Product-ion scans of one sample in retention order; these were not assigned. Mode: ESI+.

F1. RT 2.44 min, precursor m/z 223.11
120.0808 63
131.0491 1
134.9813 1
149.0600 1
150.9762 3
156.9870 2
166.0864 34
166.9713 7
176.9806 1
177.1023 12
178.9712 100
184.9817 2
194.9662 17
196.9818 4
204.9499 1
205.1338 2
223.1091 2

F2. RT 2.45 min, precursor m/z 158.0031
78.9972 15
97.0076 46
106.9919 59
125.0024 100
130.0077 1
148.0184 1
158.0028 2

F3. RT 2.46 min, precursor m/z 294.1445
83.0606 53
84.0446 37
84.0810 3
86.0967 5
101.0710 8
120.0810 84
129.0663 3
166.0865 63
186.0911 10
230.1300 14
231.1133 50
232.0959 5
248.0927 3
259.1090 5
276.0856 3
276.1345 100
276.1606 4
277.1183 36

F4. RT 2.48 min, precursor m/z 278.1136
130.0653 100
132.0446 7
146.0606 4
157.0763 3
158.0605 17
158.0812 16
173.0710 6
175.0869 97
203.0816 8
204.0674 5
215.0820 5
221.0926 95
232.1089 15
243.0768 34
243.1222 4
260.1026 18
260.1302 5
278.1103 17

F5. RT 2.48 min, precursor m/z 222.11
91.0544 2
122.0964 2
147.0681 16
148.0759 4
160.0757 2
161.0838 10
162.0916 1
174.9852 2
175.9847 2
176.1072 77
178.1226 2
178.9729 1
187.9795 2
189.0785 2
194.0809 1
204.1023 100
222.1129 93

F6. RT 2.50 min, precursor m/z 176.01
78.9972 5
97.0076 26
106.9919 41
120.0236 1
125.0025 100
130.0078 2
148.0185 4
158.0029 23
166.0290 2
176.0134 14

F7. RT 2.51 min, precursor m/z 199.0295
78.9972 4
97.0077 19
106.9920 41
125.0025 100
130.0078 1
148.0186 2
158.0030 44
176.0135 28

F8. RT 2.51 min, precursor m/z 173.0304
97.0077 3
99.0034 11
104.0085 2
122.0194 65
132.0037 20
145.0354 1
149.9406 2
150.0144 100
173.0300 2

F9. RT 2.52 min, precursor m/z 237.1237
120.0809 91
131.0493 2
149.0600 2
166.0865 100
191.1182 7
194.9661 3
195.9696 2
219.1139 4
237.1238 13

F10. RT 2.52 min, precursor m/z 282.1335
120.0812 6
149.0963 10
151.0756 9
166.0719 4
178.0865 14
191.1069 7
194.1176 9
212.9321 6
218.1176 4
222.9622 7
224.0922 13
235.9933 8
236.1284 28
240.1229 6
246.1332 4
254.0025 4
264.1197 6
282.1341 100

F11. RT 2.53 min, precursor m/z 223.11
120.0808 4
134.9814 1
150.9763 3
156.9872 2
166.0863 2
166.9714 7
178.9713 100
184.9817 2
194.9662 17
196.9818 4
199.9966 1
204.9500 1
205.1339 2
223.1116 1

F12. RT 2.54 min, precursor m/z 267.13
84.0445 5
91.0545 2
101.0711 4
120.0809 75
131.0493 3
149.0602 3
166.0865 100
176.1073 3
191.1184 8
194.9669 3
199.1163 3
203.1191 5
221.1291 19
235.1082 11
244.0399 5
249.1241 20
249.1638 3
250.1070 4

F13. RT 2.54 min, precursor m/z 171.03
78.9973 10
97.0077 78
102.0131 3
120.0237 46
130.0081 57
148.0186 100

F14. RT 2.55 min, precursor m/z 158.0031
78.9971 14
97.0076 46
106.9918 59
125.0024 100
130.0077 1
148.0184 1
158.0028 2

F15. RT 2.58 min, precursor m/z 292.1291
130.0652 17
132.0443 3
157.0763 3
158.0603 10
175.0868 73
178.9713 7
194.9669 2
203.0815 3
204.0656 3
221.0925 100
222.9614 43
240.9718 10
246.1252 4
250.9559 13
257.0922 8
268.9662 3
274.1168 3
292.1258 14

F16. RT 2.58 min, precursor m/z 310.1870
96.0810 5
138.1031 6
152.1187 5
174.0555 5
181.0974 14
195.1130 12
201.0922 4
212.1402 12
222.9606 9
237.1350 45
241.0655 4
246.1137 7
254.1613 100
264.1256 7
265.1192 5
292.0829 6
292.1204 12
293.1136 5

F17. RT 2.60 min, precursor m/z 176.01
78.9972 5
97.0076 26
106.9919 41
120.0236 1
125.0025 100
130.0078 2
148.0185 4
158.0029 23
166.0290 2
176.0134 14

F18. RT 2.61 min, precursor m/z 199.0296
78.9972 4
97.0077 19
106.9920 42
125.0025 100
130.0078 2
148.0186 2
158.0030 43
176.0135 29

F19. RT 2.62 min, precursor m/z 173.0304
97.0077 3
99.0033 12
104.0086 2
122.0193 64
132.0037 19
145.0354 1
149.9406 2
150.0143 100
173.0300 2

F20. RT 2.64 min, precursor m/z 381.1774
83.0606 26
84.0446 18
101.0711 12
120.0809 100
126.0551 23
129.0659 5
153.0662 10
154.0500 4
166.0866 89
170.0927 41
171.0767 22
188.1032 8
198.0876 35
199.0718 10
216.0984 16
253.1183 9
345.1561 4
363.1669 43

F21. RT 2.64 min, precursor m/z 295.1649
84.0445 3
86.0966 100
120.0810 6
136.0759 6
165.0549 4
166.0865 5
182.0813 9
203.1072 2
231.1149 5
233.1301 2
249.1223 3
250.1078 2
259.1083 2
277.0849 2
277.1182 12
277.1543 4
278.1033 2
295.1672 29

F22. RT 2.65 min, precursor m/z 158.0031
78.9972 14
97.0076 45
106.9918 57
125.0024 100
130.0076 1
148.0184 1
158.0028 2

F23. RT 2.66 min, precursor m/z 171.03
78.9973 9
97.0077 79
102.0131 3
111.0442 1
120.0237 46
130.0080 57
148.0186 100

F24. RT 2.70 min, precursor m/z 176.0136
78.9972 5
97.0076 25
106.9919 40
120.0236 1
125.0025 100
130.0078 2
148.0185 5
158.0029 24
166.0291 2
176.0134 15

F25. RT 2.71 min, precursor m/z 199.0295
78.9972 4
97.0077 19
106.9920 42
125.0026 100
130.0079 2
148.0186 2
158.0030 43
176.0135 28

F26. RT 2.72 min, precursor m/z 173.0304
80.9928 1
97.0077 3
99.0033 12
104.0086 1
122.0193 66
132.0036 20
145.0353 1
149.9406 2
150.0143 100
173.0300 2

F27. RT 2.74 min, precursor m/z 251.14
140.0707 1
166.9714 2
178.9713 31
194.9663 5
196.9818 1
222.9613 100
233.0923 2
233.1287 3
240.9717 24
251.1392 7

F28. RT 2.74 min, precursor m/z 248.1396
91.0545 2
115.0757 2
132.0443 2
132.0809 4
159.0920 27
160.0760 100
160.0973 5
177.1025 52
196.9323 1
201.1024 12
213.1021 1
219.1133 14
224.9277 17
230.1283 7
231.1133 4
248.1389 53

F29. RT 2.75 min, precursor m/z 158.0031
78.9971 13
97.0075 44
106.9918 55
125.0023 100
130.0076 1
148.0184 1
158.0028 2

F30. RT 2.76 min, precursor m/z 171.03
78.9972 9
97.0077 76
102.0130 3
120.0237 44
130.0080 56
148.0186 100
171.0336 1

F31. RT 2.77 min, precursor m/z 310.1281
93.0702 16
95.0854 13
111.0803 13
124.1123 27
145.1013 21
159.0807 20
173.0964 85
177.0912 23
200.1073 23
201.0911 39
218.1180 13
219.1017 25
237.1123 19
246.1120 26
264.1239 21
274.1064 15
292.1188 39
310.1289 100

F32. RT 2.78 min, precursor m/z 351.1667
83.0606 24
84.0446 20
101.0710 9
113.0708 3
120.0809 100
129.0660 2
140.0819 29
141.0659 11
158.0927 3
166.0865 63
168.0769 36
169.0609 12
177.1024 6
186.0875 13
223.1080 12
288.1344 3
333.1556 39
334.1385 3

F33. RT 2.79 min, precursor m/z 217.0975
130.0652 13
146.0602 13
157.0762 4
158.0603 100
166.0293 1
175.0869 7
176.0138 2
188.9731 2
206.9840 2
217.0982 7

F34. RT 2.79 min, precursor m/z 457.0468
108.0445 10
189.0655 3
210.0770 7
225.0873 3
240.1111 4
242.0898 4
249.0895 3
253.1181 4
267.0974 14
281.1140 4
282.1206 3
283.1289 6
299.1234 11
301.1392 19
315.1201 4
329.1345 5
439.0806 3
457.0467 100

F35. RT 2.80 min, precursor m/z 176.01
78.9972 5
97.0076 27
106.9919 41
120.0236 1
125.0025 100
130.0078 2
148.0185 5
158.0030 23
166.0291 2
176.0135 14

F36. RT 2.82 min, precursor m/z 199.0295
78.9972 4
97.0076 18
106.9920 42
125.0025 100
130.0079 2
148.0186 2
158.0030 44
176.0135 28

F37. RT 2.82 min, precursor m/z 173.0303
80.9927 1
97.0077 3
99.0033 11
104.0086 2
122.0193 64
132.0036 20
145.0355 1
149.9406 2
150.0143 100
173.0300 2

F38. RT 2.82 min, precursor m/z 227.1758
83.0856 4
100.1120 100
117.1386 2
139.0865 2
209.1649 30
227.1755 37

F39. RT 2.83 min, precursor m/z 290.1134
101.0711 3
127.0386 1
130.0654 8
132.0446 2
146.0603 15
157.0765 2
158.0604 100
173.0710 1
174.0554 7
175.0869 46
202.0499 22
219.0770 22
246.1241 14
249.1579 9
255.0772 2
267.0819 2
272.1330 1
272.1668 1

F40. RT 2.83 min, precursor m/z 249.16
184.9696 1
188.0946 1
203.0836 1
203.1185 2
216.0899 2
231.1132 26
249.1575 100

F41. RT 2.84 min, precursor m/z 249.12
184.9692 3
188.0942 4
203.1185 6
216.0897 8
231.1131 100

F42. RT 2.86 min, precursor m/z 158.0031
78.9971 14
97.0076 46
106.9919 58
125.0024 100
130.0077 1
148.0184 1
158.0028 2

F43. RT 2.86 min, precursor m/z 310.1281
93.0700 11
124.1122 49
145.1015 12
147.0803 9
152.0706 9
159.0807 20
173.0963 72
177.0914 10
200.1071 17
201.0910 31
218.1175 11
219.1018 26
228.1025 10
237.1118 10
246.1121 21
264.1227 26
292.1186 31
310.1288 100

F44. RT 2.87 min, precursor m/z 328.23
87.0441 2
89.0598 85
107.0708 2
133.0860 69
177.1124 26
195.1231 6
220.0968 1
221.1375 2
227.1757 2
239.1491 5
264.1233 2
282.0968 2
283.1749 100
292.1193 1
304.9414 2
310.0908 3
310.1297 3

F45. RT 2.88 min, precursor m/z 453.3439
83.0858 1
100.1122 35
209.1651 22
227.1758 100

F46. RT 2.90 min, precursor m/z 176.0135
78.9972 5
97.0076 26
106.9919 40
120.0236 1
125.0025 100
130.0079 2
148.0185 5
158.0030 23
166.0291 2
176.0134 14

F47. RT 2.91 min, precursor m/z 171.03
78.9972 10
97.0077 78
102.0130 3
120.0237 46
130.0080 58
148.0186 100

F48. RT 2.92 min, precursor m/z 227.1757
83.0857 4
100.1122 100
117.1388 1
139.0866 2
209.1652 34
227.1758 45

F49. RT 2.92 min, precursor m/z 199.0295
78.9972 4
97.0077 19
106.9920 43
125.0026 100
130.0079 2
148.0186 2
158.0030 44
176.0135 28

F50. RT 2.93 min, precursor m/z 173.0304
97.0077 3
99.0033 11
104.0086 2
122.0193 65
132.0037 20
145.0354 1
149.9407 2
150.0143 100
173.0301 2

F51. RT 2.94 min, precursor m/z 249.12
95.0492 2
97.0649 4
105.0697 3
147.0805 3
174.9853 2
184.9372 5
184.9693 17
188.0945 2
202.9474 7
203.1199 7
207.9850 2
216.0899 6
217.0975 3
221.1291 3
231.0764 5
231.1134 100
231.1508 5
232.0973 2

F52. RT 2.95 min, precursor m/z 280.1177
160.0761 3
174.0916 4
183.9244 1
188.0706 2
189.0786 9
202.0864 5
211.9199 1
216.1021 3
220.0971 3
230.0813 3
234.1126 1
244.0974 2
248.0920 100
251.9143 5
262.1078 4
262.1476 2
262.1804 1
280.1181 39

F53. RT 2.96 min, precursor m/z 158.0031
78.9971 13
97.0075 45
106.9918 57
125.0024 100
130.0077 1
148.0184 1
158.0028 2

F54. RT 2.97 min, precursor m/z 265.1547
86.0968 2
102.0915 6
118.0864 3
120.0809 100
138.1027 2
146.1173 3
174.0918 3
194.9666 3
203.1187 2
219.1170 3
219.1508 3
222.9617 5
223.9647 6
229.1343 13
233.1290 3
247.1084 7
247.1446 16
265.1551 54

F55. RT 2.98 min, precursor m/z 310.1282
93.0700 16
95.0857 15
111.0806 15
145.1014 26
159.0807 25
173.0964 100
177.0910 26
191.1065 17
200.1074 24
201.0912 47
218.1178 12
219.1020 33
228.1024 13
237.1123 22
246.1126 26
264.1216 20
292.1160 29
310.1283 82

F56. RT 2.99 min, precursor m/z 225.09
133.0759 5
147.0553 2
161.0712 15
163.0327 3
168.9668 3
178.9712 7
179.0820 19
180.0891 5
180.9759 6
186.9776 8
189.0665 2
194.9666 3
196.9618 44
202.0662 3
207.0768 49
214.9726 49
222.9613 8
225.0876 100

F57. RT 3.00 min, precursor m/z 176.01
78.9972 5
97.0076 25
106.9919 40
120.0236 1
125.0025 100
130.0078 2
148.0185 5
158.0030 23
166.0291 2
176.0135 15

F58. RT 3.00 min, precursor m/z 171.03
78.9973 9
97.0077 75
102.0130 3
120.0237 45
130.0081 57
148.0186 100

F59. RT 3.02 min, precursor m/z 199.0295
78.9972 4
97.0077 19
106.9920 42
125.0025 100
130.0079 1
148.0186 2
158.0030 44
170.0602 1
176.0135 28

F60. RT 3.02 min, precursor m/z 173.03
97.0077 3
99.0033 11
104.0086 2
122.0194 65
132.0037 19
145.0354 1
149.9406 2
150.0144 100
173.0303 2

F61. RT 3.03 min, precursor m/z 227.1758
83.0857 5
93.0701 1
100.1122 100
108.0446 4
117.1386 2
121.0650 1
135.0805 1
139.0867 2
163.0759 2
167.0705 2
181.0857 2
185.9690 3
186.0340 2
203.9707 2
204.0452 7
209.0817 2
209.1651 33
227.1757 45

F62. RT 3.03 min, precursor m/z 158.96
78.9972 9
88.9685 2
90.9478 3
97.0077 55
106.9920 37
107.9505 2
107.9954 11
114.9715 2
120.0237 1
125.0026 100
125.9611 4
126.0060 31
128.9508 11
130.0081 1
135.9455 6
146.9614 10
148.0186 2
153.9560 5

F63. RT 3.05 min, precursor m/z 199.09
78.9972 4
97.0077 20
106.9920 41
125.0025 100
130.0078 1
148.0186 2
158.0030 42
170.0602 2
176.0135 27
199.0865 11

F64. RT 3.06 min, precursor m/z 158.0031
78.9971 14
97.0075 46
106.9918 57
125.0023 100
130.0076 1
148.0183 2
158.0027 2

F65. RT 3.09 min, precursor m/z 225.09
95.0493 4
98.0966 80
161.0713 16
164.0709 14
168.9667 5
178.9713 11
179.0822 13
180.0895 4
180.9757 9
181.0760 10
186.9776 10
194.9669 4
196.9618 64
207.0772 30
207.1142 5
214.9726 70
222.9614 12
225.0877 100

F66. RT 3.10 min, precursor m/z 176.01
78.9972 5
97.0076 26
106.9919 41
120.0236 1
125.0025 100
130.0078 2
148.0185 5
158.0029 23
166.0291 2
176.0134 15

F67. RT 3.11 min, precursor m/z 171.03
78.9972 10
97.0077 78
102.0130 3
111.0441 2
120.0237 45
130.0080 58
148.0186 100

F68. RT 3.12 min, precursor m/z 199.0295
78.9972 4
97.0076 18
106.9920 42
125.0025 100
130.0078 2
148.0185 2
158.0030 45
176.0134 28

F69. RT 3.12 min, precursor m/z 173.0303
97.0077 3
99.0033 11
104.0086 2
122.0193 65
132.0037 20
145.0355 1
149.9406 2
150.0143 100
173.0301 2

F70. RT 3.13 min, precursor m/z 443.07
185.0923 51
186.1000 10
198.0999 6
198.9617 45
200.1162 5
209.0923 2
213.0878 2
230.0898 7
244.1056 26
245.1135 100
255.0984 2
259.1299 4
315.1541 7
361.0898 2
379.1010 2
407.0948 2
425.1081 3
443.0683 31

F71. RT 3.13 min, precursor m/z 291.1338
75.0445 2
121.1017 1
157.1017 1
164.0583 2
188.0943 2
194.9664 2
216.0895 4
228.1032 1
231.1133 100
245.1284 5
246.1125 1
249.1852 1
255.0816 2
259.1079 60
268.0406 1
273.0887 3
273.1231 8
291.1340 46

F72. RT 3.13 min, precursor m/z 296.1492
105.0701 6
121.1013 9
132.0809 5
149.0963 22
160.0756 3
165.0912 16
178.0861 4
191.1068 10
192.1023 8
208.1333 11
223.1333 3
238.1078 12
250.1440 28
251.1445 4
273.0914 3
278.1034 4
278.1407 5
296.1495 100

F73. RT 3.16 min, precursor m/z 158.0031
78.9972 12
97.0076 43
106.9919 55
125.0024 100
130.0077 1
148.0184 1
158.0028 2

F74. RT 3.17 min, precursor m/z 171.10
78.9973 11
89.0711 1
97.0077 85
102.0130 3
111.0442 4
120.0237 49
125.0599 1
130.0081 57
148.0186 100
153.0548 1
171.0997 7

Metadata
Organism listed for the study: Pseudonitzschia
Acquired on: Q-Exactive
Extract: unfiltered
Setting: coastal seawater site
Material: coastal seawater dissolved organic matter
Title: Pseudonitzschia Metabolomes
MassIVE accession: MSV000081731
